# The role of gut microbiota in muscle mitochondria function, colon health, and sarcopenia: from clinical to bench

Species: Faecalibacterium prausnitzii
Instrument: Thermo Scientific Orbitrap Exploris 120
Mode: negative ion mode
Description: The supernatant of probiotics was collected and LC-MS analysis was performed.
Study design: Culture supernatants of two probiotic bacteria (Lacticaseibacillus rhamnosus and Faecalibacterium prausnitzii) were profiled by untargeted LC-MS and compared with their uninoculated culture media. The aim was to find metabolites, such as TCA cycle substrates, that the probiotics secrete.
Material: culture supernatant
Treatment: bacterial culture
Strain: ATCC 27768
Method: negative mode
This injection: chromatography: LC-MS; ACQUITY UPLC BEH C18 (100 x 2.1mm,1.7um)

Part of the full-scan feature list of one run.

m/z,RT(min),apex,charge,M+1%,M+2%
739.4,3.63,3.0e5,1,48,-
869.8,3.63,2.9e5,-,-,-
83.7,3.63,2.8e5,-,-,-
1082.5,3.63,2.7e5,1,46,-
649.3,3.63,2.1e5,-,-,-
494.7,3.63,2.1e5,-,-,-
1083.0,3.63,2.1e5,1,40,-
507.2,3.63,2.0e5,-,-,-
71.0,3.63,1.9e5,-,-,-
481.2,3.63,1.8e5,-,-,-
189.0,3.63,1.2e5,-,-,-
375.2,3.64,2.8e6,-,-,-
305.6,3.64,2.1e6,-,-,-
348.1,3.64,1.8e6,-,-,-
292.1,3.64,7.3e5,-,-,-
633.3,3.64,7.3e5,-,-,-
541.2,3.64,7.2e5,-,-,-
306.1,3.64,6.7e5,-,-,-
329.2,3.64,6.0e5,-,-,-
392.2,3.64,5.2e5,-,-,-
485.2,3.64,4.6e5,-,-,-
271.1,3.64,4.5e5,-,-,-
183.0,3.64,3.9e5,-,-,-
419.2,3.64,3.5e5,-,-,-
869.1,3.64,3.3e5,-,-,-
868.8,3.64,3.3e5,-,-,-
556.3,3.64,3.2e5,1,56,-
413.2,3.64,3.1e5,-,-,-
773.3,3.64,2.9e5,-,-,-
657.3,3.64,2.6e5,-,-,-
669.3,3.64,2.3e5,-,-,-
463.2,3.64,1.9e5,-,-,-
693.3,3.64,1.6e5,-,-,-
448.2,3.64,1.5e5,-,-,-
375.7,3.65,1.1e6,-,-,-
417.2,3.65,8.5e5,-,-,-
295.1,3.65,8.3e5,-,-,-
722.9,3.65,6.4e5,1,45,-
723.4,3.65,5.8e5,-,-,-
635.3,3.65,4.2e5,-,-,-
785.4,3.65,4.0e5,1,38,-
334.1,3.65,3.7e5,-,-,-
593.3,3.65,3.7e5,-,-,-
240.1,3.65,2.4e5,-,-,-
392.7,3.65,1.9e5,-,-,-
335.1,3.65,1.7e5,-,-,-
217.0,3.66,1.8e6,-,-,-
475.2,3.66,1.6e6,1,24,-
333.1,3.66,8.0e5,-,-,-
571.1,3.66,7.2e5,-,-,-
774.4,3.66,6.1e5,-,-,-
583.8,3.66,5.0e5,-,-,-
907.4,3.66,4.6e5,-,-,-
237.1,3.66,3.5e5,-,-,-
112.0,3.66,2.9e5,-,-,-
578.2,3.66,2.0e5,-,-,-
706.3,3.66,2.0e5,-,-,-
547.3,3.66,1.7e5,-,-,-
461.2,3.66,1.4e5,-,-,-
800.4,3.66,1.3e5,-,-,-
349.1,3.67,1.5e6,1,14,-
484.2,3.67,1.2e6,-,-,-
699.3,3.67,1.2e6,1,39,18
251.1,3.67,1.0e6,-,-,-
102.0,3.67,9.9e5,-,-,-
550.3,3.67,9.1e5,1,26,-
213.0,3.67,8.6e5,-,-,-
285.1,3.67,8.2e5,-,-,-
125.0,3.67,6.4e5,-,-,-
286.1,3.67,6.0e5,-,-,-
447.2,3.67,4.6e5,-,-,-
429.2,3.67,4.3e5,-,-,-
75.3,3.67,3.7e5,-,-,-
499.2,3.67,3.4e5,-,-,-
234.1,3.67,3.0e5,-,-,-
214.1,3.67,2.8e5,-,-,-
268.1,3.67,2.7e5,-,-,-
207.0,3.67,2.5e5,-,-,-
591.3,3.67,2.2e5,-,-,-
153.0,3.67,2.2e5,-,-,-
590.3,3.67,1.9e5,-,-,-
140.0,3.67,1.9e5,-,-,-
284.2,3.67,1.7e5,-,-,-
301.1,3.67,1.7e5,-,-,-
662.3,3.67,1.6e5,-,-,-
143.0,3.68,2.3e6,-,-,-
211.1,3.68,1.5e6,-,-,-
275.1,3.68,1.5e6,1,25,-
279.1,3.68,1.5e6,1,24,-
439.2,3.68,1.2e6,-,-,-
403.2,3.68,1.1e6,-,-,-
548.1,3.68,8.7e5,-,-,-
308.1,3.68,8.7e5,-,-,-
248.0,3.68,8.2e5,-,-,-
257.1,3.68,8.2e5,-,-,-
337.1,3.68,7.0e5,-,-,-
137.0,3.68,6.2e5,-,-,-
201.1,3.68,6.1e5,-,-,-
203.1,3.68,6.1e5,-,-,-
995.5,3.68,5.7e5,1,64,-
